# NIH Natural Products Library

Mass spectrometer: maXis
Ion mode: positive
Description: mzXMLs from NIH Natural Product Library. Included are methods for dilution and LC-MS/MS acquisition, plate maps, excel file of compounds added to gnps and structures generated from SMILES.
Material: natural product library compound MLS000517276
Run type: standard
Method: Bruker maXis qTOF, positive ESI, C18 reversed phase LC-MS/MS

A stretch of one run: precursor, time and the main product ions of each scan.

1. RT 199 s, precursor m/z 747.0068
strong (>30%): 385.1265
medium (5-30%): 288.0947 386.1280
weak (<5%): 287.0879 306.1042 387.1292

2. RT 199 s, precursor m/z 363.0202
strong (>30%): 201.0906
medium (5-30%): 145.0671 145.0999 155.0845 159.0809 173.0580 173.0947 181.1027 183.0825 183.1136 187.0753 188.0812 189.0897 197.0562 202.0951 215.0681 219.1023 225.0919 229.0861 230.0919 233.0801 235.1104 239.1053 247.0977 248.1032 253.1243 263.1056 281.1149

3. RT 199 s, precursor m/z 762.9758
strong (>30%): 401.0989
medium (5-30%): 116.9335 143.0171 184.0312 227.0284 268.0807 288.0907 309.0517 309.0762 336.1054 383.2664 385.1280 387.0786 387.3371 401.4471 402.1001 403.0836 404.1086 449.0328 455.3048 471.0887 482.8811 563.0309 629.9180 635.1638 679.6921 688.1918 720.8838

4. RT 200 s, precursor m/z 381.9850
strong (>30%): 288.0951
medium (5-30%): 120.0219 146.0967 150.0369 158.9566 161.0941 165.0615 173.0938 174.1061 177.0677 185.0938 187.0772 201.0898 202.0955 205.0658 211.0918 213.0191 219.1049 229.0872 251.1068 257.0773 261.0367 271.1428 273.0765 281.1271 287.0934 306.1061 367.1054

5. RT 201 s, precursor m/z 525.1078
strong (>30%): 133.9772 229.0751 254.8674 273.0501 284.9104 288.0934 290.0057 291.0573 295.1974 315.0953 316.0110 324.1005 324.8282 334.8294 340.8617 371.0449 385.1348 428.8810 437.2473 441.0343 518.1673 521.9299
medium (5-30%): 462.8695

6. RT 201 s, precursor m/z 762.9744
strong (>30%): 261.9893 335.9849 336.8171 346.9664 385.1113 401.1000 401.1638 402.0891 403.0874 404.2831 502.8335 550.0718 589.8405 714.8000
medium (5-30%): 301.1705 386.1275 398.4219 448.1852 450.7718 472.7963 602.7339 633.8500 637.7141

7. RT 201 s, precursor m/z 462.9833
strong (>30%): 113.0451 126.0847 175.1212 189.0353 198.1705 257.0549 265.9244 283.0825 286.8352 288.0965 289.0937 306.1021 327.0596 385.1260 386.1371 387.1459 389.3293
medium (5-30%): 112.9224 131.9782 153.9554 155.9721 181.1080 231.9063 283.0557 289.2673 300.0490 377.7881 423.2324

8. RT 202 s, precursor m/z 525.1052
strong (>30%): 187.0648 221.0821 264.0486 270.9035 310.0425 335.0152 355.7971 383.3753 385.1348 392.1541 425.6721 456.9326 485.0657 486.2500
medium (5-30%): 313.8495

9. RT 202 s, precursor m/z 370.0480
strong (>30%): 165.0541
medium (5-30%): 118.0704 119.0695 131.0743 132.0834 146.0991 147.1185 150.0332 161.1143 163.1234 166.0550 166.7971 182.0789 186.1051 187.8796 189.1031 190.1038 214.0223 220.1037 221.9145 272.9350 331.8570
weak (<5%): 120.0859

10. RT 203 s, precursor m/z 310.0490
strong (>30%): 118.0660 189.1012
medium (5-30%): 119.0735 120.0782 122.0590 126.9691 130.0714 131.0744 132.0766 133.0743 134.8795 136.9771 144.0758 146.0943 147.0605 163.1263 168.9451 172.0898 188.8493 188.9369 189.1394 189.9669 190.1055 207.1172 225.9321

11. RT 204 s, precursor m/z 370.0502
strong (>30%): 150.0316 165.0556 189.0989 259.8226 361.1858
medium (5-30%): 120.0859 129.0316 130.0737 138.0554 143.0456 148.8204 161.1421 163.1264 165.0819 166.0632 166.9642 167.1366 182.0806 262.8599 283.1696 309.1636 332.8622

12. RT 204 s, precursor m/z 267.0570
strong (>30%): 105.0333 106.0407 120.0844 152.1509 156.9804 167.8552 222.1369
medium (5-30%): 121.0825 133.0734 158.0095

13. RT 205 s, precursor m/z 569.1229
strong (>30%): 204.8862 222.9088 226.9414 239.8843 250.1363 340.9426 341.2477 370.9184 410.9332 413.0339 425.8447 438.1134 445.3794 453.2007 486.3729 524.3062 524.3472 554.1733
medium (5-30%): 340.9978 413.2766 561.0278

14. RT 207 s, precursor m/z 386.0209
strong (>30%): 150.0284 165.0541 205.0806
medium (5-30%): 105.0437 107.0094 110.9808 118.0661 120.0839 122.0356 130.9992 132.0811 146.0991 152.0401 156.9904 161.1017 163.1266 165.0794 166.0584 168.0409 171.9801 233.0656 233.0960 237.8757 247.1017 262.9083 264.9226 310.8912 345.1967

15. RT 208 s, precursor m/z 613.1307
strong (>30%): 287.8272 294.1214 376.8449 404.8596 422.8641 434.7954 463.3750 465.8369 470.8510 491.9898 506.9256 530.0778
medium (5-30%): 320.8839 404.9558 445.6714

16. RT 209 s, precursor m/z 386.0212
strong (>30%): 165.0552
medium (5-30%): 117.0613 120.0751 144.0735 146.0974 150.0314 163.1230 166.0583 166.9309 187.1059 205.0813 280.9204 338.9944
weak (<5%): 105.0330 107.0094 112.8654 113.1362 115.8771 122.0349 122.0789 143.0641 146.8194 151.0431 159.9218 161.1069 201.1658 206.0827 291.9004

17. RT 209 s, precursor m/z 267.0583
strong (>30%): 105.0338 108.0753 118.0641 118.0835 119.0499 119.0696 120.0812 131.0722 133.0804 146.0982 155.8977 161.1063 162.1102 167.0312 184.0692 205.1258 206.0902 249.1356
medium (5-30%): 121.0870 144.0807 152.8635 164.7983 187.8007 242.8902

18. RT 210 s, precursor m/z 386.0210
strong (>30%): 165.0542
medium (5-30%): 107.0207 122.0365 146.0951 150.0320 166.0577 172.0977 205.0789
weak (<5%): 107.1400 110.0582 118.0662 118.0813 123.0969 127.8655 128.0726 146.1328 147.0992 151.0353 157.0802 161.1055 164.8902 164.9797 165.0052 182.0817 187.8388 197.0403 204.9347 208.0779

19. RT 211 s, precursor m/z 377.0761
strong (>30%): 152.1428 170.1632
medium (5-30%): 96.0798 107.9636 124.1480 131.0835 133.1699 153.1367 165.0598 171.0939 172.1603 179.9582 201.0951 205.9103 207.9861 230.9285 239.0775 246.9328 255.0137 262.9212 276.9746 327.0418 333.1710 342.1308 353.0919 369.0695

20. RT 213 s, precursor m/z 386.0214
strong (>30%): 165.0547
medium (5-30%): 146.0955 150.0309 166.0605 205.0774
weak (<5%): 118.0631 120.0819 122.0369 131.0718 132.9160 135.0457 144.0752 168.0451 172.0999 173.1018 206.0865 288.1000

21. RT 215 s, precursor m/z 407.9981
strong (>30%): 148.0470 165.0536 195.0617 267.9341 328.1657
medium (5-30%): 112.9224 150.0345 157.9020 187.0540 199.9903 214.9435 221.0881 228.9848 242.9241 274.9280 277.1203 280.2168 334.2690 339.2104 341.2351

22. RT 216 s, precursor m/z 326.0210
strong (>30%): 117.0519 120.0859 130.0691 135.8196 146.0916 148.1196 159.0996 159.1599 163.1227 165.0512 188.1175 189.1229 205.0794 206.0788 207.0829 207.9573 282.9352 283.1462 298.0769
medium (5-30%): 109.8765 131.1085 164.0530 188.1552

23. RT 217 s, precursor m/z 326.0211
strong (>30%): 120.0808 146.0986 161.1037 163.1223 188.1152 189.1146 205.0770
medium (5-30%): 112.9604 118.0704 119.0651 122.0853 131.0720 131.8273 138.1465 143.0741 144.0805 147.1039 150.9451 152.9913 163.0145 164.1242 171.0912 186.1024 204.0637 207.0914 218.8947 233.1658 285.1489

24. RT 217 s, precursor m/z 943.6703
strong (>30%): 125.9328 228.9395 243.9425 283.1125 350.9631 363.1893 382.8493 392.9032 420.8036 431.8702 437.2389 536.7473 578.8376 593.0155 604.8807 620.8640 626.3361 630.9619 641.9226 662.3384 665.7695 710.1939 715.8218 720.7292 725.0850 730.2928 761.1839 888.0128

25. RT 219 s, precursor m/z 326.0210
strong (>30%): 120.0798 146.0965 163.1232 188.1186 205.0807
medium (5-30%): 105.0341 111.0648 117.0561 118.0641 121.0832 122.0663 130.0656 131.0765 132.0795 132.9243 134.0971 161.0739 161.1119 164.1281 171.0904 172.0987 189.1242 205.1400 206.0834 207.0903 239.8999 240.9368 246.1079

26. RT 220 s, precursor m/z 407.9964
strong (>30%): 147.0584 165.0544 256.9374
medium (5-30%): 116.8692 121.0718 122.0417 138.0931 150.0322 163.1318 166.0169 166.0528 166.0836 193.9157 198.8888 211.0347 245.0790 246.8989 263.0863 264.0330 264.1074 284.8708 314.1033 317.8577 323.2204 341.2300 377.9359 402.2975 406.4077

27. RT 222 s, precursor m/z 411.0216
strong (>30%): 165.0535 166.0562
medium (5-30%): 108.0154 138.0539 179.1023 179.9664 187.0705 189.0164 196.1252 205.0803 205.9848 214.0576 214.1012 215.0371 232.9656 238.1339 246.1237 252.1299 260.8087 263.0990 265.9638 268.1012 268.1527 314.1048 315.1070 316.1176 326.1321 328.9489

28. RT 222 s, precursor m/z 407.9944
strong (>30%): 165.0532
medium (5-30%): 107.0083 134.9421 142.0786 147.0559 150.0249 163.1139 163.9614 166.0655 167.0596 188.1200 201.0473 201.9627 206.0819 207.0888 241.1161 246.1307 247.0175 314.1003 314.1320 323.2201 352.0719 371.0377
weak (<5%): 312.8563

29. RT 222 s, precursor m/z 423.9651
strong (>30%): 101.9472 118.0638 135.0554 146.0969 167.1264 199.0094 202.9879 205.0803 217.0497 220.0036 222.9061 241.1131 251.0439 257.9978 359.2522 366.9966 370.8000 387.0633
medium (5-30%): 149.1607 210.0950 218.9539 270.0398 370.8729 377.0501
weak (<5%): 413.3702

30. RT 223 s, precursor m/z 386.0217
strong (>30%): 165.0553
medium (5-30%): 122.0367 146.0962 150.0317 166.0580 205.0795
weak (<5%): 107.0144 147.0548 151.0349 163.1225
